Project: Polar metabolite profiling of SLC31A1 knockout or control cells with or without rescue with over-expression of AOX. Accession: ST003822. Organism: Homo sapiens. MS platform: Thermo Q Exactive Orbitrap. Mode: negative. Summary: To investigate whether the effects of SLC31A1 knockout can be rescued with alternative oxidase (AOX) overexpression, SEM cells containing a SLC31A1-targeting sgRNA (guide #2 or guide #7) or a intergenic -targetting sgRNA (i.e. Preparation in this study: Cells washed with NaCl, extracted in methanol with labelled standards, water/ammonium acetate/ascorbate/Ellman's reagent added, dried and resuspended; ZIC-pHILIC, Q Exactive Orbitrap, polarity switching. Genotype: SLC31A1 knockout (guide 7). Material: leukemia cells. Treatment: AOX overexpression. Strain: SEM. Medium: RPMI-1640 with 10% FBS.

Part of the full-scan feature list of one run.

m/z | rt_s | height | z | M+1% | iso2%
222.944 | 688 | 9.1e4 | - | - | -
320.995 | 688 | 8.8e4 | - | - | -
130.966 | 688 | 8.4e4 | - | - | -
262.025 | 688 | 7.7e4 | - | - | -
531.033 | 688 | 7.7e4 | 1 | 19 | -
493.084 | 688 | 7.2e4 | - | - | -
397.042 | 688 | 7.0e4 | - | - | -
289.001 | 688 | 6.7e4 | - | - | -
204.999 | 689 | 7.4e5 | - | - | -
154.003 | 689 | 1.9e5 | - | - | -
204.980 | 689 | 1.7e5 | - | - | -
222.937 | 689 | 1.3e5 | - | - | -
235.010 | 689 | 1.3e5 | - | - | -
408.047 | 691 | 2.0e5 | - | - | -
409.044 | 691 | 9.1e5 | 1 | 16 | -
87.009 | 691 | 7.2e5 | - | - | -
281.015 | 691 | 8.6e4 | - | - | -
200.966 | 692 | 2.0e5 | - | - | -
166.975 | 692 | 1.2e5 | - | - | -
187.098 | 692 | 6.8e4 | - | - | -
203.020 | 694 | 9.5e5 | 1 | 10 | -
210.973 | 694 | 2.5e5 | - | - | -
155.035 | 694 | 1.5e5 | - | - | -
277.018 | 694 | 1.4e5 | - | - | -
231.051 | 694 | 8.5e4 | - | - | -
588.077 | 694 | 8.1e4 | 1 | 19 | -
209.976 | 694 | 6.8e4 | - | - | -
108.004 | 695 | 3.7e5 | - | - | -
357.047 | 695 | 1.1e5 | - | - | -
611.151 | 695 | 9.6e4 | - | - | -
411.079 | 695 | 7.9e4 | - | - | -
151.040 | 695 | 6.8e4 | - | - | -
265.020 | 697 | 2.7e5 | - | - | -
143.035 | 697 | 8.9e4 | - | - | -
426.098 | 697 | 8.5e4 | - | - | -
228.997 | 697 | 7.3e4 | - | - | -
363.094 | 698 | 1.7e5 | - | - | -
231.015 | 699 | 2.9e5 | - | - | -
379.033 | 699 | 2.4e5 | - | - | -
187.025 | 699 | 1.4e5 | - | - | -
88.991 | 699 | 1.4e5 | - | - | -
328.980 | 699 | 1.1e5 | - | - | -
353.054 | 699 | 1.0e5 | - | - | -
135.945 | 699 | 7.6e4 | - | - | -
159.030 | 699 | 7.4e4 | - | - | -
423.023 | 700 | 2.7e5 | - | - | -
617.157 | 700 | 2.7e5 | - | - | -
391.033 | 700 | 2.6e5 | - | - | -
257.982 | 700 | 2.0e5 | - | - | -
393.049 | 700 | 9.4e4 | - | - | -
87.009 | 700 | 5.9e5 | - | - | -
425.095 | 700 | 4.2e5 | - | - | -
186.005 | 700 | 4.2e5 | - | - | -
288.950 | 700 | 2.0e5 | - | - | -
308.073 | 700 | 1.1e5 | - | - | -
611.111 | 700 | 9.7e4 | - | - | -
452.082 | 700 | 8.6e4 | - | - | -
121.041 | 700 | 7.2e4 | - | - | -
306.998 | 700 | 7.0e4 | - | - | -
213.982 | 702 | 1.2e6 | - | - | -
142.015 | 702 | 2.2e5 | - | - | -
467.069 | 702 | 1.1e5 | - | - | -
216.910 | 702 | 1.1e5 | - | - | -
320.063 | 702 | 1.0e5 | - | - | -
272.041 | 702 | 9.1e4 | - | - | -
345.047 | 702 | 8.4e4 | - | - | -
618.159 | 702 | 8.2e4 | - | - | -
172.026 | 702 | 7.9e4 | - | - | -
579.103 | 702 | 7.8e4 | - | - | -
308.979 | 703 | 2.4e5 | - | - | -
96.960 | 703 | 1.3e6 | - | - | -
118.942 | 703 | 1.2e5 | - | - | -
214.985 | 703 | 1.0e5 | - | - | -
171.067 | 703 | 8.3e4 | - | - | -
230.986 | 703 | 7.1e4 | - | - | -
365.073 | 704 | 1.3e5 | - | - | -
459.079 | 704 | 9.2e4 | 1 | 22 | -
313.005 | 705 | 7.0e5 | - | - | -
351.038 | 705 | 6.4e5 | 1 | 7 | -
217.036 | 705 | 6.3e5 | - | - | -
513.091 | 705 | 5.6e5 | 1 | 17 | -
293.052 | 705 | 4.6e5 | 1 | 14 | -
335.063 | 705 | 4.0e5 | - | - | -
124.017 | 705 | 3.5e5 | - | - | -
365.037 | 705 | 3.0e5 | - | - | -
125.024 | 705 | 3.0e5 | - | - | -
312.008 | 705 | 2.3e5 | - | - | -
347.026 | 705 | 1.9e5 | 1 | 7 | -
512.095 | 705 | 1.6e5 | - | - | -
511.075 | 705 | 1.5e5 | - | - | -
390.037 | 705 | 9.6e4 | - | - | -
215.020 | 705 | 9.4e4 | - | - | -
261.073 | 705 | 7.9e4 | - | - | -
140.035 | 705 | 7.2e4 | - | - | -
108.004 | 706 | 7.1e5 | - | - | -
153.031 | 706 | 1.4e5 | - | - | -
146.046 | 706 | 9.1e4 | - | - | -
120.999 | 706 | 8.0e4 | - | - | -
112.988 | 708 | 3.3e5 | - | - | -
93.035 | 708 | 1.8e5 | - | - | -
